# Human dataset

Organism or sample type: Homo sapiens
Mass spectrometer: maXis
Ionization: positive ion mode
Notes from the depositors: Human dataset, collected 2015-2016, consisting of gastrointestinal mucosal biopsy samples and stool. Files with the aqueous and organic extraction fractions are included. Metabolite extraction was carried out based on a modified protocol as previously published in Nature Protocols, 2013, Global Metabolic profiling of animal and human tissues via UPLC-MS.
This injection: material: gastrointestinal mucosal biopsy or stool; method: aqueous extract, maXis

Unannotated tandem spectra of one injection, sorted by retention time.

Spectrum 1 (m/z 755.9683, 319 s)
No.	m/e	I
1	101.076	210
2	102.058	156
3	102.072	313
4	110.078	165
5	117.098	139
6	120.082	278
7	121.087	167
8	124.082	266
9	129.107	262
10	133.091	999
11	136.081	170
12	144.080	947
13	146.100	172
14	155.101	212
15	159.107	143
16	166.096	397
17	168.109	165
18	175.097	183
19	177.118	832
20	188.108	553
21	199.111	129
22	200.139	137
23	209.092	129
24	210.122	340
25	212.102	131
26	217.142	129
27	221.144	303
28	232.138	192
29	239.160	152
30	254.156	139
31	276.157	163
32	287.155	122
33	299.152	122
34	309.190	147
35	375.202	125
36	435.238	131

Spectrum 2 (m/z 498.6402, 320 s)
No.	m/e	I
1	101.943	105
2	102.070	411
3	120.084	108
4	124.086	564
5	130.107	113
6	131.072	155
7	133.090	999
8	134.093	114
9	144.080	282
10	146.101	211
11	152.056	243
12	162.136	106
13	166.089	116
14	169.107	121
15	175.101	190
16	177.119	649
17	182.065	110
18	189.050	105
19	197.117	111
20	199.102	110
21	221.141	187
22	257.114	106
23	276.700	108
24	301.064	106
25	309.038	132
26	332.999	110
27	341.236	108
28	391.218	126
29	437.244	153
30	471.742	114
31	481.929	106

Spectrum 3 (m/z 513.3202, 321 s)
No.	m/e	I
1	102.072	323
2	115.080	69
3	117.094	127
4	124.085	245
5	131.074	164
6	133.090	999
7	134.094	82
8	144.081	247
9	145.022	91
10	146.101	267
11	155.104	172
12	166.095	116
13	168.112	95
14	175.102	112
15	176.114	90
16	177.118	660
17	178.123	114
18	199.105	80
19	221.143	133
20	239.158	76
21	240.128	93
22	265.180	75
23	277.104	67
24	283.189	66
25	287.157	113
26	303.154	70
27	305.169	151
28	349.195	151
29	393.225	92
30	437.257	119
31	479.271	77
32	481.277	108

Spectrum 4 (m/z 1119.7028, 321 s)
No.	m/e	I
1	104.057	307
2	110.075	113
3	119.087	80
4	120.085	103
5	129.108	331
6	136.082	261
7	146.068	77
8	157.103	93
9	169.104	87
10	185.101	156
11	216.106	179
12	230.121	122
13	235.067	148
14	237.136	160
15	238.129	163
16	256.140	179
17	258.101	133
18	292.090	423
19	305.110	466
20	329.163	148
21	335.135	90
22	339.181	130
23	357.190	160
24	363.128	117
25	374.136	84
26	408.123	348
27	410.120	78
28	431.156	330
29	465.146	999
30	466.149	223
31	467.145	147
32	467.242	137
33	485.255	295
34	486.253	96
35	536.184	420
36	537.189	113

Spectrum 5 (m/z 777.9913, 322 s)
No.	m/e	I
1	101.078	176
2	102.058	351
3	110.076	330
4	120.085	156
5	129.107	747
6	131.076	156
7	133.090	999
8	136.080	398
9	141.074	165
10	144.084	444
11	149.080	292
12	166.094	446
13	175.079	153
14	177.119	830
15	185.106	260
16	186.131	158
17	187.154	250
18	188.109	219
19	197.134	186
20	201.135	177
21	209.098	158
22	212.112	214
23	215.149	239
24	221.148	299
25	227.112	190
26	232.120	183
27	251.162	240
28	260.116	351
29	261.170	186
30	283.151	159
31	313.166	172
32	373.212	156
33	494.207	160
34	515.310	177
35	589.398	153
36	725.973	219

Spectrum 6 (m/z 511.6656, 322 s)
No.	m/e	I
1	102.072	519
2	124.083	456
3	133.092	999
4	144.081	297
5	146.099	272
6	155.104	224
7	166.094	94
8	168.111	129
9	177.079	99
10	177.118	838
11	178.127	152
12	179.127	101
13	188.109	135
14	199.132	111
15	217.127	96
16	221.144	260
17	233.082	100
18	265.170	88
19	287.153	113
20	305.170	111
21	331.188	231
22	349.199	105
23	375.215	88
24	393.220	124
25	481.277	102
26	482.275	90

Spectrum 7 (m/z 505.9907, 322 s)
No.	m/e	I
1	46.993	60
2	99.048	63
3	102.071	326
4	103.072	60
5	111.080	128
6	113.068	62
7	124.085	286
8	125.089	66
9	129.107	66
10	130.055	64
11	133.092	999
12	144.086	66
13	145.071	79
14	146.099	205
15	155.105	224
16	159.051	82
17	166.094	70
18	169.129	66
19	174.071	77
20	177.117	199
21	190.130	78
22	196.090	70
23	199.108	89
24	199.130	82
25	203.074	77
26	233.077	60
27	237.149	61
28	276.166	74
29	285.822	66
30	317.193	65
31	346.103	62
32	347.206	63
33	389.175	63
34	397.747	61
35	460.799	62
36	504.453	73

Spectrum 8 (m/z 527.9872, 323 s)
No.	m/e	I
1	102.069	443
2	111.077	85
3	113.064	85
4	122.065	149
5	124.084	400
6	131.073	125
7	133.090	999
8	134.096	115
9	138.032	83
10	144.079	214
11	146.098	275
12	152.069	82
13	155.101	220
14	160.049	79
15	166.093	147
16	168.110	82
17	175.099	116
18	177.116	699
19	188.107	173
20	199.106	96
21	221.144	174
22	233.078	89
23	305.162	83
24	309.193	87
25	349.183	104
26	375.204	104
27	393.219	130
28	435.226	100
29	437.241	106
30	481.271	150
31	507.276	112
32	525.289	89
33	525.957	143
34	526.307	160

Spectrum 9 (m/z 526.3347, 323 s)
No.	m/e	I
1	102.070	377
2	122.067	102
3	124.084	292
4	131.075	170
5	133.090	999
6	134.092	140
7	136.066	81
8	138.036	97
9	144.079	276
10	146.099	351
11	152.065	96
12	155.103	229
13	160.047	73
14	166.094	96
15	168.111	260
16	175.098	157
17	177.117	668
18	178.119	107
19	188.110	86
20	210.117	73
21	218.104	73
22	221.140	135
23	277.108	77
24	305.171	74
25	349.191	95
26	393.211	110
27	437.237	132
28	481.267	138
29	523.268	110

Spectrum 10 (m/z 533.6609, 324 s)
No.	m/e	I
1	102.070	331
2	111.080	97
3	124.085	263
4	131.069	216
5	133.090	999
6	134.091	123
7	137.069	174
8	144.079	838
9	146.098	223
10	152.066	151
11	155.103	110
12	166.092	406
13	174.077	106
14	175.105	110
15	177.116	932
16	188.107	141
17	204.080	103
18	218.102	119
19	221.146	195
20	243.122	99
21	262.133	104
22	265.174	120
23	331.177	106
24	347.143	95
25	349.203	139
26	481.265	106
27	513.272	108

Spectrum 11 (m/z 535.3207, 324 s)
No.	m/e	I
1	102.068	377
2	115.078	64
3	124.084	236
4	133.087	999
5	134.090	122
6	139.051	118
7	144.079	132
8	146.092	129
9	152.061	106
10	155.101	236
11	161.068	61
12	166.092	224
13	168.107	70
14	174.077	139
15	175.098	116
16	177.114	605
17	178.117	70
18	188.106	83
19	196.088	155
20	199.100	95
21	221.141	258
22	233.079	104
23	262.128	83
24	375.202	55
25	393.215	85
26	437.222	48
27	453.199	50
28	485.773	51
29	523.317	48

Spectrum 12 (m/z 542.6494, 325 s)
No.	m/e	I
1	102.068	314
2	113.063	62
3	117.093	93
4	124.083	225
5	131.073	86
6	133.087	999
7	134.091	76
8	138.034	61
9	144.078	270
10	146.095	195
11	155.102	183
12	166.092	130
13	168.109	105
14	177.115	464
15	182.059	64
16	188.105	137
17	190.126	71
18	210.116	90
19	221.140	238
20	265.171	136
21	305.160	76
22	349.187	114
23	393.210	101
24	435.229	76
25	437.238	109
26	479.255	65
27	481.266	141
28	525.301	76
29	540.625	114
30	540.968	143
